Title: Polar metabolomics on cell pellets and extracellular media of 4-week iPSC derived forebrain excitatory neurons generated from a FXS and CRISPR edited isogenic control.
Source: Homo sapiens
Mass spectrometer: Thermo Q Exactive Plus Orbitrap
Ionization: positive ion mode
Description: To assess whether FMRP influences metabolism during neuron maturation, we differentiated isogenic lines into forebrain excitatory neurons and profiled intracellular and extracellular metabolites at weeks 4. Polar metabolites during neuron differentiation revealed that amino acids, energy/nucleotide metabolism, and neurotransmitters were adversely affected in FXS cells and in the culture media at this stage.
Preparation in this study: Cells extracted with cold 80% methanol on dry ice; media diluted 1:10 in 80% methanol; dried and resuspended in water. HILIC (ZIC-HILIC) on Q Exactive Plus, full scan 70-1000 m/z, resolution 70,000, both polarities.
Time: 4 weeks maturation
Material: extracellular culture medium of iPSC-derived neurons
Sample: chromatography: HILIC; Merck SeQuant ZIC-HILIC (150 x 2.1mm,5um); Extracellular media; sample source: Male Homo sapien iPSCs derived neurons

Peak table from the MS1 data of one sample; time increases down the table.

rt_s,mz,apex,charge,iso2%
558,182.081,2.7e5,-,-
558,152.071,2.6e5,-,-
558,228.171,2.4e5,-,-
558,190.107,1.9e5,-,-
558,143.118,1.6e5,-,-
558,101.108,1.4e5,-,-
558,214.099,1.2e5,-,-
558,150.058,1.2e5,-,-
558,302.196,1.0e5,-,-
558,280.169,9.4e4,-,-
558,232.118,9.3e4,-,-
558,186.197,9.2e4,-,-
558,140.038,8.6e4,-,-
558,186.124,8.4e4,-,-
558,214.082,7.8e4,-,-
558,185.129,7.3e4,-,-
558,453.343,7.3e4,-,-
558,178.098,6.6e4,-,-
558,181.108,6.3e4,-,-
558,173.092,6.0e4,-,-
558,158.093,5.7e4,-,-
558,200.128,5.5e4,-,-
558,213.094,5.1e4,-,-
558,222.110,5.0e4,-,-
559,308.098,6.7e4,-,-
559,167.118,5.6e4,-,-
559,457.043,4.5e4,-,-
561,455.038,6.0e5,-,-
561,402.015,8.9e4,-,-
561,144.077,5.5e4,-,-
561,428.021,5.0e4,-,-
561,87.045,4.4e4,-,-
562,254.988,3.9e5,-,-
562,280.040,3.1e5,-,-
562,164.008,2.9e5,-,-
562,165.051,9.4e4,-,-
562,232.140,8.3e4,-,-
562,258.046,8.2e4,-,-
562,138.055,8.0e4,-,-
562,274.023,7.7e4,-,-
562,220.005,6.8e4,-,-
562,128.090,4.9e4,-,-
564,95.061,7.8e5,-,-
564,96.081,7.0e5,-,-
564,411.062,6.6e5,1,13
564,104.071,6.0e5,-,-
564,433.044,5.1e5,1,-
564,142.026,4.5e5,-,-
564,122.081,2.6e5,-,-
564,471.013,1.5e5,-,-
564,156.086,1.3e5,-,-
564,627.087,8.2e4,-,-
564,315.050,6.5e4,-,-
564,205.035,6.1e4,-,-
564,154.123,6.0e4,-,-
564,429.279,5.9e4,-,-
564,380.032,5.5e4,-,-
564,133.076,5.2e4,-,-
564,191.093,5.0e4,-,-
564,208.170,4.6e4,-,-
564,398.232,4.4e4,-,-
564,204.087,4.1e4,-,-
565,427.040,3.4e5,-,-
565,156.084,3.0e5,-,-
565,309.166,2.1e5,-,-
565,649.069,2.0e5,1,-
565,185.990,1.7e5,-,-
565,671.063,1.4e5,-,-
565,198.025,1.3e5,-,-
565,456.042,9.4e4,-,-
565,241.986,9.2e4,-,-
565,333.112,8.7e4,-,-
565,665.045,8.1e4,-,-
565,110.076,7.8e4,-,-
565,291.155,6.5e4,-,-
565,210.113,4.1e4,-,-
565,191.180,3.5e4,-,-
567,449.021,1.8e5,-,-
567,260.071,1.6e5,-,-
567,351.041,1.1e5,-,-
567,121.076,9.0e4,-,-
567,221.003,8.2e4,-,-
567,188.093,7.0e4,-,-
567,110.069,6.3e4,-,-
567,254.175,6.3e4,-,-
567,167.154,6.2e4,-,-
567,149.108,5.9e4,-,-
567,290.269,4.8e4,-,-
567,133.061,4.3e4,-,-
567,123.081,4.1e4,-,-
568,99.067,6.3e4,-,-
568,156.056,6.1e4,-,-
568,184.133,6.0e4,-,-
568,318.130,5.6e4,-,-
568,137.107,4.8e4,-,-
569,217.032,1.6e5,-,-
569,111.069,1.2e5,-,-
569,156.090,1.0e5,-,-
569,114.105,5.4e4,-,-
569,113.060,4.7e4,-,-
569,158.084,4.4e4,-,-
571,147.076,7.2e5,-,-
571,358.973,2.1e5,-,-
571,531.021,8.7e4,-,-
571,553.002,8.1e4,-,-
571,291.640,7.6e4,-,-
571,525.016,6.3e4,-,-
571,75.094,5.3e4,-,-
571,436.950,5.2e4,-,-
571,234.149,4.6e4,-,-
572,356.023,1.1e5,-,-
572,378.004,7.6e4,-,-
572,372.000,7.0e4,-,-
572,198.128,5.9e4,-,-
572,258.110,5.1e4,-,-
572,176.092,5.1e4,-,-
572,201.160,4.9e4,-,-
574,298.059,1.1e5,-,-
575,105.104,3.3e5,-,-
575,264.071,2.5e5,-,-
575,304.064,2.2e5,-,-
575,252.071,1.6e5,-,-
575,246.061,1.0e5,-,-
575,434.955,1.0e5,-,-
575,105.045,9.8e4,-,-
575,314.996,5.1e4,-,-
575,177.113,4.3e4,-,-
577,259.190,6.7e4,-,-
577,274.053,5.8e4,-,-
577,400.244,5.1e4,-,-
577,309.227,4.5e4,-,-
578,456.936,7.0e4,-,-
578,326.046,6.4e4,-,-
578,168.066,5.7e4,-,-
578,200.128,5.5e4,-,-
579,322.873,1.3e5,-,-
579,91.095,9.4e4,-,-
579,186.961,7.2e4,-,-
581,112.040,9.2e4,-,-
581,115.051,8.9e4,-,-
581,140.071,7.9e4,-,-
581,182.085,6.5e4,-,-
581,132.056,5.4e4,-,-
581,128.144,5.2e4,-,-
581,402.840,5.1e4,-,-
582,87.092,7.8e5,-,-
582,74.061,7.7e5,-,-
582,105.104,6.0e5,-,-
582,379.915,1.3e5,-,-
582,357.934,1.1e5,-,-
582,185.184,7.5e4,-,-
582,436.342,7.0e4,-,-
582,326.280,5.9e4,-,-
582,284.961,5.1e4,-,-
584,380.858,1.5e5,-,-
584,281.939,9.8e4,-,-
584,309.093,8.0e4,-,-
584,286.958,6.2e4,-,-
584,161.092,5.5e4,-,-
584,141.077,4.9e4,-,-
585,104.097,3.1e5,-,-
585,104.102,2.9e5,-,-
585,104.117,2.5e5,-,-
585,240.925,7.9e4,-,-
585,316.866,6.0e4,-,-
585,286.310,5.5e4,-,-
585,279.101,5.4e4,-,-
587,104.105,5.1e5,-,-
587,104.113,3.0e5,-,-
587,105.045,1.2e5,-,-
587,81.070,6.7e4,-,-
587,204.007,6.5e4,-,-
587,111.094,6.1e4,-,-
587,150.055,5.4e4,-,-
587,168.123,5.3e4,-,-
588,239.106,4.8e5,-,-
588,300.892,2.1e5,-,-
588,382.865,1.4e5,-,-
588,278.910,7.7e4,-,-
588,708.510,7.3e4,-,-
588,458.848,7.1e4,-,-
588,186.149,6.7e4,-,-
588,150.066,6.6e4,-,-
588,82.014,6.6e4,-,-
588,150.091,5.4e4,-,-
588,192.102,5.4e4,-,-
589,81.045,5.8e5,-,-
589,340.884,1.1e5,-,-
589,205.004,9.1e4,-,-
589,198.028,8.8e4,-,-
589,106.053,7.6e4,-,-
589,309.227,7.3e4,-,-
589,383.217,7.1e4,-,-
589,213.094,5.2e4,-,-
589,259.957,5.2e4,-,-
589,165.077,4.1e4,-,-
589,195.088,3.7e4,-,-
591,262.907,4.1e5,-,-
591,303.921,9.9e4,-,-
591,354.036,5.2e4,-,-
